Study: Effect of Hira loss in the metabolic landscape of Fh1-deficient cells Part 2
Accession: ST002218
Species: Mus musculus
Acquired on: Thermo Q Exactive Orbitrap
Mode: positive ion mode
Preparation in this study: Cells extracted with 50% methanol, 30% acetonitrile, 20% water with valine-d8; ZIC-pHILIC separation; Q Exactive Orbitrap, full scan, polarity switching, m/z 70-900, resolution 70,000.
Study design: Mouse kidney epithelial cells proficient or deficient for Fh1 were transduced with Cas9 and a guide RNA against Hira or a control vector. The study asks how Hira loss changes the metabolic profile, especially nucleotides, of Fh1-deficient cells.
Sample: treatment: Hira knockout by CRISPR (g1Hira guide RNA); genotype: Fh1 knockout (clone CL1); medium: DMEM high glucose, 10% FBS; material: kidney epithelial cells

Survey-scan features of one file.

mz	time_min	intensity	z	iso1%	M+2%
618.333	1.49	3.5e5	-	-	-
325.159	1.49	3.3e5	-	-	-
227.128	1.49	3.1e5	-	-	-
510.356	1.49	3.1e5	-	-	-
288.289	1.49	2.6e5	-	-	-
300.289	1.51	1.4e6	-	-	-
245.186	1.51	1.2e6	-	-	-
244.191	1.51	1.0e6	-	-	-
364.142	1.51	1.0e6	-	-	-
196.154	1.51	9.0e5	-	-	-
267.180	1.51	6.2e5	-	-	-
171.102	1.51	6.0e5	-	-	-
371.228	1.51	4.5e5	-	-	-
372.311	1.51	4.5e5	-	-	-
109.101	1.51	4.3e5	-	-	-
574.307	1.51	3.7e5	-	-	-
123.080	1.51	3.2e5	-	-	-
387.358	1.51	3.1e5	-	-	-
97.065	1.51	2.7e5	-	-	-
183.102	1.53	1.3e6	-	-	-
367.196	1.53	9.6e5	-	-	-
175.133	1.53	8.4e5	-	-	-
253.164	1.53	8.4e5	-	-	-
327.201	1.53	8.1e5	-	-	-
167.107	1.53	7.2e5	-	-	-
180.102	1.53	7.1e5	-	-	-
230.248	1.53	6.9e5	-	-	-
240.232	1.53	6.8e5	-	-	-
171.149	1.53	6.4e5	-	-	-
530.280	1.53	5.8e5	-	-	-
318.300	1.53	5.8e5	-	-	-
490.286	1.53	5.8e5	-	-	-
158.118	1.53	5.4e5	-	-	-
135.102	1.53	4.8e5	-	-	-
348.311	1.53	4.6e5	-	-	-
230.175	1.53	3.9e5	-	-	-
107.086	1.53	3.9e5	-	-	-
172.133	1.53	3.3e5	-	-	-
244.100	1.53	3.0e5	-	-	-
149.117	1.53	2.5e5	-	-	-
